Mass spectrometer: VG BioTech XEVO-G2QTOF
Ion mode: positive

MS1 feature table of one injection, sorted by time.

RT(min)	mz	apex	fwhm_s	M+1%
2.68	518.133	1.3e2	9	-
2.69	728.182	3.0e2	6	54
2.69	335.076	2.6e2	6	-
2.69	601.086	2.2e2	6	-
2.69	148.060	1.2e2	7	-
2.73	747.143	2.1e2	5	-
2.73	454.018	1.8e2	6	-
2.73	313.068	1.6e2	4	-
2.73	707.204	1.3e2	6	-
2.74	199.985	1.7e2	3	-
2.74	455.016	1.5e2	6	-
2.74	162.031	1.3e2	7	-
2.75	447.114	2.2e2	5	-
2.75	518.141	1.5e2	5	-
2.76	202.949	2.0e2	4	-
2.76	408.005	1.6e2	6	-
2.76	89.506	1.2e2	9	-
2.76	154.993	1.8e2	6	-
2.76	707.168	1.7e2	10	63
2.76	171.993	1.6e2	3	-
2.76	762.093	1.4e2	2	-
2.77	709.197	3.2e2	2	-
2.78	186.959	2.8e2	4	-
2.78	130.052	1.3e2	2	-
2.78	128.951	3.2e2	10	-
2.78	130.047	2.0e2	2	-
2.79	162.051	3.3e2	2	-
2.79	393.054	2.3e2	4	-
2.79	747.158	1.3e2	2	-
2.80	158.004	1.7e2	5	-
2.80	709.178	1.3e2	3	-
2.80	337.095	2.6e2	2	-
2.80	288.020	1.5e2	2	-
2.81	353.078	1.4e2	5	-
2.81	515.104	1.2e2	8	-
2.82	112.018	1.5e2	2	-
2.82	153.092	1.4e2	4	-
2.83	199.988	2.2e2	3	-
2.83	281.098	1.4e2	2	-
2.83	177.053	2.3e2	6	-
2.83	637.927	1.3e2	5	-
2.84	231.170	3.1e2	4	-
2.84	354.105	1.3e2	3	-
2.84	354.086	2.3e2	3	-
2.84	169.975	2.1e2	7	-
2.84	159.962	1.4e2	3	-
2.84	191.081	1.1e2	3	-
2.87	186.956	3.1e2	8	-
2.87	130.049	2.7e2	5	-
2.87	130.157	1.9e2	4	-
2.88	515.120	2.3e2	3	-
2.88	182.988	2.8e2	4	-
2.88	169.087	1.3e2	5	-
2.88	611.156	1.6e2	1	-
2.88	147.929	1.3e2	2	-
2.89	146.057	2.3e2	2	-
2.90	110.019	3.7e2	4	-
2.90	146.061	2.0e2	3	-
2.90	171.993	1.9e2	6	-
2.90	141.090	1.5e2	3	-
2.90	202.952	2.8e2	6	-
2.90	141.959	2.6e2	2	-
2.91	710.223	1.3e2	1	-
2.91	710.194	2.4e2	3	-
2.91	130.160	1.5e2	3	-
2.92	355.097	2.5e2	1	-
2.93	186.958	2.1e2	3	-
2.93	349.124	1.5e2	2	-
2.93	705.172	1.4e2	2	-
2.94	747.162	1.2e2	1	-
2.94	689.167	1.2e2	3	-
2.95	182.988	2.2e2	3	-
2.95	355.101	1.8e2	3	-
2.95	171.994	3.0e2	3	-
2.95	158.002	1.6e2	2	-
2.95	112.020	1.2e2	3	-
2.95	213.114	1.2e2	3	-
2.95	308.097	1.1e2	2	-
2.96	89.506	1.5e2	1	-
2.96	279.146	1.3e2	3	-
2.96	515.130	1.3e2	2	-
2.96	707.175	1.7e2	4	-
2.96	762.111	1.5e2	2	-
2.97	141.958	2.2e2	2	-
2.98	199.985	2.0e2	2	-
2.98	147.077	1.4e2	1	-
2.98	180.103	2.9e2	2	-
2.98	199.988	1.7e2	3	-
2.98	112.017	1.2e2	2	-
2.98	142.126	1.4e2	2	-
2.99	279.136	1.4e2	3	-
2.99	127.075	1.2e2	2	-
2.99	213.112	1.3e2	1	-
2.99	110.019	3.1e2	4	-
2.99	182.985	2.8e2	2	-
2.99	705.163	1.3e2	2	-
2.99	308.091	1.2e2	1	-
3.00	171.992	3.0e2	5	-
3.00	158.001	2.2e2	2	-
3.00	202.955	1.5e2	2	-
3.00	387.205	1.1e2	1	-
3.00	130.158	2.9e2	4	-
3.00	325.072	3.0e2	1	-
3.00	202.949	2.2e2	7	-
3.01	164.044	1.9e2	5	-
3.05	664.068	1.3e2	3	-
3.06	148.044	3.2e2	5	-
3.06	567.142	1.5e2	2	-
3.06	175.149	1.4e2	5	-
3.07	130.050	1.7e2	7	-
3.08	175.146	3.0e2	3	-
3.08	181.087	1.4e2	3	-
3.08	141.961	1.4e2	7	-
3.08	112.016	1.3e2	2	-
3.09	365.158	2.6e2	2	-
3.09	181.049	1.2e2	5	-
3.10	147.073	1.5e2	4	-
3.10	167.106	1.3e2	3	-
3.10	759.242	2.2e2	2	-
3.10	184.983	1.2e2	3	-
3.11	130.048	2.1e2	3	-
3.11	393.058	1.5e2	6	-
3.12	450.216	1.7e2	3	-
3.12	199.986	1.6e2	2	-
3.12	365.064	3.0e2	3	-
3.12	169.974	1.9e2	5	-
3.12	354.091	1.7e2	5	-
3.12	795.166	1.5e2	5	-
3.13	147.075	2.1e2	5	-
3.13	167.108	1.3e2	6	-
3.13	406.070	1.2e2	2	-
3.14	154.991	1.7e2	10	-
3.15	760.239	3.6e2	3	-
3.15	595.163	3.2e2	4	-
3.15	353.092	1.9e2	3	-
3.15	319.119	1.6e2	6	-
3.15	612.154	3.1e2	4	-
3.15	398.087	1.7e2	4	-
3.19	757.148	1.1e2	5	-
3.19	182.987	1.5e2	5	-
3.20	202.952	1.5e2	5	-
3.20	517.136	1.4e2	1	-
3.20	709.202	1.1e2	3	-
3.20	288.015	1.4e2	6	-
3.21	368.111	2.4e2	3	-
3.21	406.173	2.3e2	5	-
3.21	195.071	2.9e2	2	-
3.21	141.958	2.0e2	2	-
3.21	224.548	1.3e2	1	-
3.21	366.170	1.2e2	1	-
3.22	145.026	1.9e2	7	-
3.22	472.242	1.9e2	1	-
3.22	468.039	1.4e2	2	-
3.23	709.192	1.7e2	2	-
3.23	463.053	1.1e2	2	-
3.23	182.983	2.3e2	5	-
3.23	169.085	1.9e2	2	-
3.23	167.106	1.7e2	2	-
3.24	130.054	1.2e2	2	-
3.25	156.966	1.2e2	2	-
3.26	448.220	1.7e2	2	-
3.26	183.101	1.3e2	2	-
3.26	149.931	1.2e2	1	-
3.26	279.140	2.0e2	5	-
3.26	517.130	1.1e2	4	-
3.27	456.078	1.5e2	1	-
3.27	441.137	1.3e2	3	-
3.28	202.952	1.7e2	1	-
3.28	295.102	1.3e2	2	-
3.28	170.079	1.2e2	2	-
3.28	950.255	1.1e2	2	-
3.28	141.960	2.3e2	1	-
3.28	407.174	1.4e2	2	-
3.28	147.075	1.1e2	2	-
3.29	175.087	1.7e2	3	-
3.29	182.081	2.9e2	4	-
3.29	195.063	2.8e2	2	-
3.30	186.957	3.3e2	7	-
3.30	395.066	2.5e2	2	-
3.30	206.083	1.4e2	5	-
3.30	147.044	1.2e2	3	-
3.30	395.072	2.5e2	4	-
3.30	949.234	1.6e2	2	-
3.30	949.268	1.6e2	2	-
3.30	113.960	1.2e2	2	-
3.31	182.984	2.7e2	1	-
3.31	127.076	2.3e2	2	-
3.31	167.105	1.5e2	4	-
3.31	171.995	2.0e2	9	-
3.31	171.151	1.6e2	3	-
3.31	429.025	1.6e2	3	-
3.31	376.068	1.2e2	3	-
3.32	485.020	1.9e2	4	-
3.32	173.016	1.8e2	4	-
3.32	429.041	1.6e2	3	-
3.34	177.050	3.6e2	3	-
3.34	443.995	2.9e2	3	-
3.34	949.253	2.9e2	3	-
3.34	195.065	2.5e2	3	-
3.34	129.054	2.4e2	3	-
3.34	355.104	1.9e2	6	-
3.34	111.045	1.8e2	3	-
3.34	153.128	1.6e2	5	-
3.34	217.542	1.1e2	3	-
3.35	139.038	3.1e2	3	-
3.35	175.059	2.3e2	3	-
3.35	195.070	1.9e2	3	-
3.35	158.001	1.5e2	4	-
3.35	225.076	1.5e2	3	-
3.36	186.954	3.2e2	2	-
3.36	175.144	2.6e2	2	-
3.36	355.111	1.2e2	2	-
3.36	207.135	1.5e2	2	-
3.36	429.034	1.3e2	2	-
3.37	393.073	2.0e2	1	-
3.37	156.965	1.8e2	2	-
3.37	171.100	1.7e2	3	-
3.37	415.141	1.2e2	2	-
3.37	199.984	1.2e2	7	-
3.37	197.117	2.6e2	6	-
3.37	308.093	1.2e2	2	-
3.37	157.046	2.2e2	2	-
3.37	127.074	1.7e2	5	-
3.37	183.102	1.3e2	4	-
3.37	139.986	1.2e2	2	-
3.38	757.213	1.9e2	2	-
3.38	141.955	1.7e2	4	-
3.38	181.121	1.5e2	3	-
3.38	183.099	1.3e2	2	-
3.38	173.131	3.0e2	5	-
3.38	175.151	2.7e2	2	-
3.38	139.042	1.3e2	3	-
3.39	151.110	2.5e2	3	-
3.39	133.100	1.6e2	2	-
3.39	113.963	1.2e2	9	-
3.39	167.143	3.0e2	4	-
3.39	425.097	1.6e2	2	-
3.40	154.989	2.3e2	11	-
3.40	434.276	2.5e2	2	-
3.40	171.991	2.0e2	2	-
3.40	167.140	1.9e2	3	-
3.40	130.049	1.5e2	4	-
3.40	308.087	1.3e2	2	-
3.40	167.147	1.2e2	3	-
3.41	153.088	1.5e2	2	-
3.41	528.271	1.8e2	3	-
3.41	371.208	1.4e2	1	-
3.42	210.161	1.7e2	2	-
3.42	154.986	1.5e2	2	-
3.42	379.169	1.4e2	2	-
3.42	135.080	1.3e2	1	-
3.42	171.149	1.2e2	7	-
3.43	155.108	1.2e2	1	-
3.43	130.967	3.5e2	4	-
3.43	159.964	1.6e2	2	-
3.43	89.505	1.2e2	2	-
3.44	147.042	1.8e2	3	-
3.44	127.075	1.7e2	1	-
3.44	225.073	2.4e2	1	-
3.44	183.100	2.0e2	10	-
3.44	283.066	1.5e2	3	-
3.45	177.051	1.8e2	2	-
3.45	430.237	1.6e2	2	-
3.45	451.163	2.1e2	3	-
3.45	202.950	1.9e2	4	-
3.45	308.090	1.2e2	2	-
3.45	163.040	3.4e2	6	-
3.45	225.150	2.9e2	5	-
3.45	182.986	2.8e2	2	-
3.45	149.095	2.6e2	3	-
3.45	517.134	1.8e2	2	-
3.45	158.003	1.5e2	2	-
3.46	430.229	2.8e2	2	-
3.46	325.068	2.2e2	3	-
3.46	163.111	1.6e2	5	-
3.46	165.084	1.3e2	1	-
3.46	432.279	1.1e2	3	-
3.46	171.991	2.6e2	2	-
3.46	148.059	1.2e2	2	-
3.46	184.986	1.2e2	2	-
3.47	161.131	1.7e2	3	-
3.48	387.202	2.7e2	4	-
3.48	112.018	1.8e2	2	-
3.48	199.986	1.7e2	3	-
3.48	167.105	1.7e2	4	-
3.48	453.215	1.1e2	2	-
3.48	209.149	1.7e2	4	-
3.49	137.095	2.3e2	4	-
3.49	107.085	1.2e2	5	-
3.52	159.961	1.3e2	6	-
3.53	163.035	2.3e2	4	-
3.53	127.074	1.4e2	5	-
3.54	158.004	1.2e2	2	-
3.54	528.272	1.2e2	1	-
3.55	169.977	3.6e2	10	-
3.55	199.989	2.6e2	3	-
3.55	156.967	1.6e2	4	-
3.55	227.127	1.1e2	8	-
3.55	179.070	2.2e2	4	-
3.55	638.443	1.6e2	1	-
3.55	153.129	1.3e2	1	-
3.55	167.109	1.1e2	6	-
3.56	765.735	1.8e2	2	-
3.56	190.956	1.3e2	2	-
3.57	436.104	1.4e2	2	-
3.57	485.100	2.0e2	2	-
3.57	141.960	1.5e2	2	-
3.58	421.145	1.6e2	2	-
3.58	128.950	3.4e2	4	-
3.58	154.990	2.7e2	3	-
3.58	102.032	1.7e2	1	-
3.58	142.123	1.3e2	1	-
3.58	485.113	1.2e2	3	-
3.59	224.159	3.0e2	2	-
3.59	189.127	2.5e2	2	-
3.59	177.055	1.7e2	4	-
3.59	169.089	1.6e2	1	-
3.59	165.092	1.5e2	2	-
3.59	766.125	1.4e2	1	-
3.60	169.084	1.7e2	2	-
3.60	224.171	1.6e2	3	-
3.60	171.988	1.6e2	2	-
3.60	153.125	1.6e2	4	-
3.61	130.052	1.4e2	2	-
3.61	157.998	1.7e2	1	-
3.62	236.180	2.2e2	1	-
3.62	199.988	2.0e2	2	-
3.62	141.957	1.5e2	2	-
3.62	325.074	3.4e2	2	34
3.62	182.988	2.4e2	2	-
3.62	356.197	2.4e2	1	-
3.62	159.963	1.2e2	8	-
3.63	517.142	3.4e2	3	36
3.63	535.134	1.4e2	2	-
3.64	517.127	3.2e2	4	-
3.64	535.145	2.7e2	1	-
3.64	384.223	2.6e2	2	-
3.64	177.115	2.3e2	3	-
3.64	348.048	1.9e2	1	-
3.64	378.119	2.8e2	1	-
3.64	361.146	2.4e2	2	-
3.64	177.059	1.6e2	3	-
3.64	182.982	1.4e2	1	-
3.65	159.042	3.6e2	4	-
3.65	227.126	1.7e2	2	-
3.65	217.559	1.3e2	3	-
3.65	443.297	2.8e2	1	-
3.65	384.218	2.4e2	3	-
3.65	117.090	2.1e2	3	-
3.65	183.097	1.2e2	3	-
3.65	177.050	1.2e2	3	-
3.65	843.257	2.1e2	3	-
3.65	156.965	1.5e2	8	-
3.65	89.508	1.4e2	5	-
3.66	160.047	1.3e2	2	-
3.66	148.060	1.2e2	2	-
3.68	154.991	2.1e2	4	-
3.69	181.123	2.3e2	4	-
3.69	186.953	2.7e2	3	-
3.69	167.106	1.8e2	4	-
3.69	147.931	1.2e2	5	-
3.69	184.982	1.2e2	2	-
3.69	183.103	2.3e2	1	-
3.69	375.068	2.3e2	4	-
3.70	202.951	1.8e2	12	-
3.70	293.098	1.6e2	2	-
3.70	89.505	1.5e2	3	-
3.70	128.108	3.5e2	4	-
3.70	172.094	1.5e2	1	-
3.70	387.195	1.2e2	3	-
3.70	341.066	1.4e2	3	-
3.70	219.149	1.1e2	3	-
3.71	112.017	2.4e2	5	-
3.71	519.194	1.2e2	3	-
3.71	434.197	3.2e2	2	-
3.71	771.419	1.9e2	3	-
3.71	387.202	1.2e2	2	-
3.72	209.152	3.3e2	1	-
3.72	171.997	2.1e2	2	-
3.72	455.126	3.3e2	1	-
3.72	147.079	1.2e2	3	-
3.72	113.963	1.1e2	2	-
3.72	235.178	2.3e2	3	-
3.72	163.038	2.1e2	3	-
3.72	191.146	1.6e2	3	-
3.72	165.091	1.2e2	2	-
3.72	199.992	1.2e2	1	-
3.73	191.140	1.5e2	1	-
3.73	184.986	1.5e2	2	-
3.73	158.003	2.8e2	3	-
3.73	541.262	1.3e2	2	-
3.74	128.946	1.2e2	1	-
3.75	186.960	1.8e2	2	-
3.75	227.165	1.3e2	3	-
3.75	156.965	1.2e2	8	-
3.75	130.007	1.1e2	2	-
3.75	308.090	1.1e2	3	-
3.76	609.363	1.8e2	2	-
3.76	181.126	1.6e2	1	-
3.76	757.428	1.5e2	3	-
